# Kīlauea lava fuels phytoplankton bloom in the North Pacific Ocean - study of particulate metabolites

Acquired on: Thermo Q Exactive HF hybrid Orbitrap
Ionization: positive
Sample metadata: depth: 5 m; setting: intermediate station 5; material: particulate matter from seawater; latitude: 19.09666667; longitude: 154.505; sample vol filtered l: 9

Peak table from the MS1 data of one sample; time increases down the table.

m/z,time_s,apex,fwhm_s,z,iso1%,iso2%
188.5633,229,1.3e5,2,-,-,-
460.2390,229,1.6e5,3,1,20,-
111.5218,229,4.5e4,2,-,-,-
111.5380,229,3.8e4,3,-,-,-
465.1946,229,3.5e4,3,-,-,-
222.6046,230,4.7e4,9,-,-,-
116.0022,230,4.0e5,322,-,-,-
94.5460,230,1.9e5,11,-,-,-
111.5219,230,5.0e4,4,-,-,-
137.0961,232,4.0e4,15,-,-,-
196.5497,233,3.4e4,16,-,-,-
151.0915,233,7.6e4,4,-,-,-
99.0141,233,5.1e4,4,-,-,-
120.0238,234,6.1e5,2,-,-,-
217.1910,234,1.8e5,8,-,-,-
236.1129,234,9.0e4,3,-,-,-
159.0652,234,6.1e4,3,-,-,-
241.0682,234,4.7e4,3,-,-,-
231.1227,234,4.4e4,3,-,-,-
180.5744,234,4.0e4,6,-,-,-
155.1066,234,1.4e5,9,-,-,-
216.0962,234,9.4e4,8,-,-,-
157.1699,234,7.5e4,5,-,-,-
173.1172,234,6.3e4,9,-,-,-
127.1119,234,3.3e4,15,-,-,-
111.0206,234,5.3e5,11,-,-,-
171.1014,235,4.2e4,3,-,-,-
148.0726,235,3.3e4,3,-,-,-
109.1015,235,4.0e5,8,1,9,-
120.0238,235,5.8e5,3,-,-,-
125.0962,235,2.5e5,4,1,10,-
267.1016,235,6.2e4,4,-,-,-
214.1151,235,3.7e4,4,-,-,-
233.1859,236,7.6e5,3,1,11,-
210.1100,236,5.6e5,3,1,10,-
124.1122,236,4.6e5,3,1,9,-
153.0910,236,2.0e5,4,1,10,-
135.0805,236,1.1e5,3,-,-,-
154.5677,236,7.4e4,3,-,-,-
152.1070,236,7.3e4,4,-,-,-
180.5742,236,3.8e4,4,-,-,-
107.0859,236,1.5e5,4,-,-,-
152.0164,236,7.8e4,4,-,-,-
146.0600,236,5.9e4,4,-,-,-
119.0858,236,4.7e4,12,-,-,-
212.1256,236,4.3e4,7,-,-,-
111.5411,236,2.2e5,51,-,-,-
171.1012,236,4.5e4,3,-,-,-
111.5379,236,3.9e4,6,-,-,-
158.0029,237,6.4e5,378,-,-,-
188.5634,237,1.6e5,7,-,-,-
292.0264,237,5.0e4,4,-,-,-
94.5468,238,1.7e5,12,-,-,-
99.0141,238,6.1e4,4,-,-,-
111.5218,238,4.7e4,3,-,-,-
90.5074,238,3.4e4,38,-,-,-
130.1591,238,8.3e4,5,-,-,-
120.0238,239,6.0e5,4,-,-,-
180.5744,239,3.3e4,5,-,-,-
222.6050,239,4.7e4,10,-,-,-
162.0549,240,7.4e4,3,-,-,-
111.0205,241,5.3e5,12,-,-,-
124.0413,241,2.9e5,7,-,-,-
111.5220,241,5.3e4,6,-,-,-
111.5379,241,3.3e4,5,-,-,-
188.5634,241,1.6e5,14,-,-,-
418.2467,242,9.5e4,3,-,-,-
183.9885,242,5.5e4,45,-,-,-
212.1183,243,3.8e4,4,-,-,-
180.5743,243,3.3e4,5,-,-,-
213.5502,245,3.3e4,3,-,-,-
111.5221,245,5.4e4,6,-,-,-
123.0457,245,5.0e4,21,-,-,-
156.1383,245,3.5e4,3,-,-,-
174.1488,246,7.1e4,3,-,-,-
120.0238,246,5.2e5,4,-,-,-
124.0413,248,3.0e5,7,-,-,-
459.2801,248,2.2e5,3,1,21,-
481.2621,248,1.4e5,4,1,26,-
172.9963,248,4.7e4,55,-,-,-
536.3279,248,4.3e4,4,-,-,-
171.1012,248,3.3e4,13,-,-,-
504.3381,249,1.1e5,3,1,24,-
99.0141,249,4.8e4,8,-,-,-
149.0233,249,3.0e5,17,-,-,-
279.1703,249,6.4e4,3,-,-,-
111.5221,250,6.1e4,7,-,-,-
180.5743,250,4.0e4,3,-,-,-
111.5380,250,3.7e4,8,-,-,-
123.0457,251,6.6e4,20,-,-,-
176.9916,251,5.8e4,151,-,-,-
120.0238,251,5.0e5,3,-,-,-
124.0413,253,3.0e5,5,-,-,-
188.5634,253,1.9e5,5,-,-,-
180.5746,253,5.3e4,3,-,-,-
111.5411,253,2.4e5,7,-,-,-
490.2860,253,1.5e5,3,1,24,-
216.0961,254,1.0e5,20,-,-,-
349.2234,254,4.2e5,3,1,18,-
94.5460,254,2.0e5,23,-,-,-
222.6040,254,5.3e4,9,-,-,-
180.5742,255,3.7e4,2,-,-,-
382.1561,255,4.8e4,3,-,-,-
405.1350,255,2.9e5,2,1,14,-
149.0233,255,2.7e5,5,-,-,-
252.0802,255,2.2e5,2,2,20,-
382.1497,255,1.9e5,3,-,-,-
231.5669,255,9.5e4,2,-,-,-
467.1058,255,6.4e4,2,-,-,-
111.0205,256,5.6e5,17,-,-,-
207.9853,256,3.3e4,43,-,-,-
120.0238,256,4.6e5,3,-,-,-
299.1675,256,4.9e4,3,-,-,-
192.0957,256,3.8e4,3,-,-,-
99.0141,257,5.1e4,7,-,-,-
111.5220,257,4.4e4,2,-,-,-
102.1281,257,1.0e5,5,-,-,-
153.0546,257,6.5e4,4,-,-,-
188.5634,258,1.8e5,4,-,-,-
120.0238,258,4.3e5,2,-,-,-
504.2653,259,1.5e5,3,1,20,-
111.5219,259,5.2e4,1,-,-,-
222.6050,259,5.0e4,8,-,-,-
111.5379,259,3.5e4,4,-,-,-
156.9906,260,2.5e5,24,-,-,-
135.9922,260,3.3e4,98,-,-,-
121.9664,260,3.9e5,48,-,-,-
123.9645,260,1.8e5,46,-,-,-
339.1915,260,1.3e5,3,1,22,-
149.0233,260,2.8e5,9,-,-,-
111.5218,260,4.8e4,3,-,-,-
180.5745,260,3.3e4,2,-,-,-
120.0238,261,4.2e5,2,-,-,-
317.1782,261,5.3e4,3,-,-,-
111.5380,261,4.0e4,8,-,-,-
141.9835,262,6.6e4,56,-,-,-
180.5743,262,3.3e4,6,-,-,-
124.0417,262,2.7e5,3,-,-,-
120.0238,263,4.3e5,2,-,-,-
120.0238,264,4.3e5,7,-,-,-
99.0140,265,3.4e4,2,-,-,-
156.9906,265,2.3e5,7,-,-,-
95.5460,265,3.6e4,50,-,-,-
111.0205,266,5.4e5,7,-,-,-
111.9847,266,1.3e5,291,-,-,-
189.9798,266,9.1e4,228,-,-,-
462.2729,267,1.2e5,3,1,20,-
159.9646,268,3.7e4,11,-,-,-
169.9773,268,5.9e5,469,1,5,-
149.0233,268,2.6e5,3,-,-,-
174.9946,268,1.6e5,367,-,-,-
170.4693,269,9.6e4,74,-,-,-
285.1308,269,3.4e4,2,-,-,-
111.5222,269,5.5e4,11,-,-,-
99.0140,269,3.7e4,3,-,-,-
503.3064,270,1.3e5,3,1,21,-
525.2885,270,8.9e4,3,-,-,-
548.3644,270,4.3e4,3,-,-,-
177.1274,270,3.7e4,4,-,-,-
188.5633,271,1.9e5,4,-,-,-
288.1817,271,3.9e4,3,-,-,-
120.0238,271,4.0e5,2,-,-,-
430.2436,271,4.6e4,3,-,-,-
340.0719,272,3.9e4,12,-,-,-
329.0397,272,3.7e4,14,-,-,-
180.5737,272,3.4e4,11,-,-,-
99.0140,272,4.2e4,3,-,-,-
137.9875,272,4.6e5,394,1,6,-
274.0895,272,5.5e4,13,-,-,-
216.0959,273,1.1e5,25,-,-,-
232.1270,273,9.0e4,3,-,-,-
214.1150,273,5.0e4,27,-,-,-
228.2322,273,3.7e4,22,-,-,-
102.0423,273,3.4e4,6,-,-,-
124.0413,273,2.8e5,7,-,-,-
249.1536,273,2.1e5,3,1,16,-
149.0233,273,3.2e5,6,-,-,-
111.5379,274,4.2e4,3,-,-,-
456.1628,274,4.1e4,2,-,-,-
156.9906,274,2.6e5,7,-,-,-
172.9962,274,4.0e4,12,-,-,-
120.0238,275,3.9e5,3,-,-,-
534.3123,275,1.3e5,2,1,24,-
111.5220,275,5.0e4,4,-,-,-
222.6057,275,4.7e4,3,-,-,-
340.2595,276,6.3e4,3,-,-,-
190.0582,276,4.1e4,14,-,-,-
354.0887,276,3.5e4,16,-,-,-
160.0304,276,1.1e5,186,-,-,-
180.5746,276,5.0e4,10,-,-,-
191.9780,276,4.4e4,162,-,-,-
120.0238,276,4.0e5,3,-,-,-
111.5379,276,4.8e4,3,-,-,-
381.1374,277,7.2e4,2,-,-,-
111.5221,277,6.2e4,4,-,-,-
214.0637,277,4.2e4,17,-,-,-
182.1903,277,4.0e4,3,-,-,-
111.0209,278,5.1e5,2,-,-,-
111.5379,279,4.9e4,6,-,-,-
111.0205,279,5.8e5,8,-,-,-
